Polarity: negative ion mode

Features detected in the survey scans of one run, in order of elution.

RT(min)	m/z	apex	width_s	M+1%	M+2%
12.46	533.700	1.1e1	7	-	-
12.46	496.705	9.1e0	6	-	-
12.48	429.784	2.7e1	8	-	-
12.48	174.890	1.7e1	40	-	-
12.50	270.855	2.6e1	10	-	-
12.50	277.209	2.2e1	14	-	-
12.50	204.881	1.5e1	8	-	-
12.50	307.778	1.0e1	9	-	-
12.52	485.267	2.0e1	10	-	-
12.52	112.980	1.4e1	29	-	-
12.52	474.698	9.1e0	9	-	-
12.53	256.820	1.5e1	4	-	-
12.53	192.922	6.1e0	11	-	-
12.55	142.885	2.5e1	8	-	-
12.55	549.143	1.5e1	11	-	-
12.55	126.899	8.1e0	5	-	-
12.57	190.879	1.4e1	6	-	-
12.57	237.864	1.0e1	5	-	-
12.57	296.856	8.3e0	7	-	-
12.57	254.832	7.1e0	6	-	-
12.57	282.777	5.1e0	7	-	-
12.58	143.895	1.5e1	11	-	-
12.58	180.931	1.4e1	10	-	-
12.58	564.701	1.3e1	7	-	-
12.58	104.925	1.2e1	29	-	-
12.60	390.789	1.5e1	7	-	-
12.60	166.879	1.5e1	9	-	-
12.60	136.884	8.1e0	10	-	-
12.62	146.919	1.7e1	6	-	-
12.62	180.875	8.1e0	8	-	-
12.62	503.682	5.1e0	11	-	-
12.62	788.612	5.1e0	10	-	-
12.63	144.887	2.5e1	15	-	-
12.63	344.845	1.9e1	9	-	-
12.65	137.001	1.5e1	7	-	-
12.65	176.885	1.1e1	7	-	-
12.65	187.879	1.1e1	19	-	-
12.65	496.691	7.8e0	9	-	-
12.65	123.969	7.1e0	8	-	-
12.67	101.963	2.1e1	21	-	-
12.67	143.889	1.6e1	12	-	-
12.69	309.161	1.4e1	15	-	-
12.69	305.771	1.3e1	7	-	-
12.69	145.890	1.3e1	7	-	-
12.70	240.856	2.1e1	10	-	-
12.70	236.862	9.2e0	7	-	-
12.72	142.884	2.2e1	4	-	-
12.72	204.885	1.2e1	13	-	-
12.72	146.924	1.1e1	6	-	-
12.74	206.870	1.7e1	20	-	-
12.75	190.883	1.6e1	8	-	-
12.77	319.746	1.4e1	10	-	-
12.77	525.680	1.0e1	6	-	-
12.77	123.963	9.1e0	8	-	-
12.79	270.856	2.2e1	9	-	-
12.79	176.890	1.2e1	13	-	-
12.79	296.776	9.1e0	14	-	-
12.80	102.929	2.8e1	27	-	-
12.80	344.837	2.6e1	21	-	-
12.80	198.890	2.1e1	5	-	-
12.82	316.771	1.0e1	8	-	-
12.82	189.843	7.1e0	9	-	-
12.84	593.142	2.1e1	16	-	-
12.84	174.887	1.8e1	17	-	-
12.84	264.807	1.2e1	14	-	-
12.84	101.932	9.4e0	15	-	-
12.84	772.553	7.1e0	11	-	-
12.86	531.699	1.4e1	17	-	-
12.86	418.772	1.2e1	8	-	-
12.86	316.855	1.1e1	6	-	-
12.87	148.892	1.1e1	19	-	-
12.87	143.893	1.0e1	6	-	-
12.89	312.168	1.5e1	9	-	-
12.91	201.885	2.8e1	50	-	-
12.91	144.885	2.5e1	12	-	-
12.91	240.859	2.5e1	24	-	-
12.91	204.880	1.6e1	8	-	-
12.91	142.882	1.5e1	15	-	-
12.91	245.805	8.2e0	15	-	-
12.91	104.921	6.1e0	8	-	-
12.92	262.807	2.0e1	12	-	-
12.92	118.922	1.8e1	30	-	-
12.92	713.523	5.7e0	10	-	-
12.94	102.960	1.7e1	35	-	-
12.97	743.465	1.3e1	7	-	-
12.99	117.922	3.3e1	54	-	-
12.99	137.003	1.9e1	22	-	-
12.99	234.871	1.1e1	5	-	-
13.01	322.738	1.0e1	5	-	-
13.01	208.863	9.3e0	8	-	-
13.01	314.850	7.1e0	9	-	-
13.03	342.838	3.0e1	17	-	-
13.03	457.785	1.0e1	10	-	-
13.03	390.798	8.1e0	11	-	-
13.04	176.853	2.3e1	9	-	-
13.04	433.220	1.3e1	9	-	-
13.04	134.887	1.2e1	10	-	-
13.04	182.930	1.1e1	10	-	-
13.06	142.889	1.4e1	19	-	-
13.06	243.854	1.2e1	7	-	-
13.06	192.919	1.1e1	19	-	-
13.06	167.966	9.1e0	10	-	-
13.08	848.444	2.3e1	5	-	-
13.08	112.981	1.5e1	27	-	-
13.08	316.847	1.4e1	12	-	-
13.08	529.688	1.1e1	12	-	-
13.09	507.259	1.5e1	9	-	-
13.09	160.932	1.2e1	7	-	-
13.09	199.838	1.2e1	8	-	-
13.13	262.813	1.7e1	10	-	-
13.14	486.274	2.4e1	9	-	-
13.14	539.160	2.3e1	6	-	-
13.14	507.249	1.9e1	7	-	-
13.14	146.919	1.3e1	7	-	-
13.16	538.159	1.1e1	11	-	-
13.16	178.848	1.0e1	7	-	-
13.16	399.790	6.3e0	9	-	-
13.18	300.865	9.1e0	7	-	-
13.20	188.877	1.4e1	15	-	-
13.20	809.483	1.2e1	8	-	-
13.20	527.684	1.0e1	10	-	-
13.20	183.001	9.1e0	10	-	-
13.21	270.856	2.1e1	15	-	-
13.21	198.886	1.8e1	6	-	-
13.21	204.882	1.4e1	5	-	-
13.21	160.928	1.3e1	6	-	-
13.21	312.161	7.1e0	12	-	-
13.23	176.851	2.4e1	4	-	-
13.23	184.883	1.7e1	12	-	-
13.23	531.698	1.6e1	8	-	-
13.23	174.892	1.6e1	10	-	-
13.23	322.732	8.1e0	8	-	-
13.25	593.128	1.7e1	12	-	-
13.26	340.845	2.8e1	23	-	-
13.26	342.842	2.4e1	22	-	-
13.26	238.859	1.6e1	31	-	-
13.28	574.646	9.2e0	6	-	-
13.30	146.918	2.2e1	18	-	-
13.30	102.962	1.9e1	7	-	-
13.30	429.783	1.8e1	16	-	-
13.30	224.821	6.6e0	11	-	-
13.33	518.961	1.6e1	5	-	-
13.33	144.914	1.4e1	5	-	-
13.33	381.214	8.1e0	12	-	-
13.35	146.892	2.4e1	29	-	-
13.35	136.884	1.1e1	10	-	-
13.35	163.884	9.1e0	10	-	-
13.35	538.682	5.5e0	9	-	-
13.37	244.849	1.8e1	7	-	-
13.37	118.892	7.1e0	13	-	-
13.37	124.961	5.1e0	16	-	-
13.38	322.750	1.2e1	10	-	-
13.38	293.169	8.1e0	6	-	-
13.40	653.246	2.7e1	8	-	-
13.40	190.887	1.0e1	8	-	-
13.40	655.235	8.1e0	9	-	-
13.42	305.771	7.2e0	10	-	-
13.42	802.524	6.1e0	9	-	-
13.42	297.796	5.1e0	10	-	-
13.43	140.893	1.6e1	50	-	-
13.43	713.161	1.3e1	10	-	-
13.43	671.248	9.1e0	10	-	-
13.45	180.933	1.8e1	10	-	-
13.45	114.930	1.2e1	14	-	-
13.47	190.881	1.6e1	16	-	-
13.47	562.684	1.1e1	10	-	-
13.47	716.588	8.1e0	7	-	-
13.49	201.889	3.0e1	13	-	-
13.49	113.925	9.1e0	20	-	-
13.50	485.261	3.3e1	13	-	-
13.50	311.155	2.5e1	19	-	-
13.52	118.922	1.9e1	19	-	-
13.52	206.870	1.8e1	10	-	-
13.52	101.961	1.6e1	14	-	-
13.52	401.784	9.2e0	9	-	-
13.54	143.892	1.3e1	14	-	-
13.54	418.783	1.3e1	16	-	-
13.54	158.935	9.1e0	12	-	-
13.54	265.137	8.1e0	10	-	-
13.55	112.983	1.7e1	18	-	-
13.55	101.928	1.0e1	14	-	-
13.57	240.857	2.7e1	14	-	-
13.57	198.889	2.5e1	45	-	-
13.57	112.980	1.5e1	13	-	-
13.57	492.757	1.4e1	7	-	-
13.57	928.476	1.1e1	4	-	-
13.57	318.737	9.1e0	7	-	-
13.59	457.760	7.8e0	11	-	-
13.59	492.696	7.1e0	7	-	-
13.60	102.963	1.8e1	13	-	-
13.60	176.887	1.6e1	10	-	-
13.60	167.965	1.0e1	16	-	-
13.62	342.843	2.0e1	11	-	-
13.62	136.885	2.0e1	10	-	-
13.62	142.882	1.6e1	8	-	-
13.64	145.897	1.6e1	8	-	-
13.64	127.921	1.3e1	15	-	-
13.64	208.860	1.0e1	18	-	-
13.64	114.933	1.0e1	5	-	-
13.64	296.853	7.6e0	5	-	-
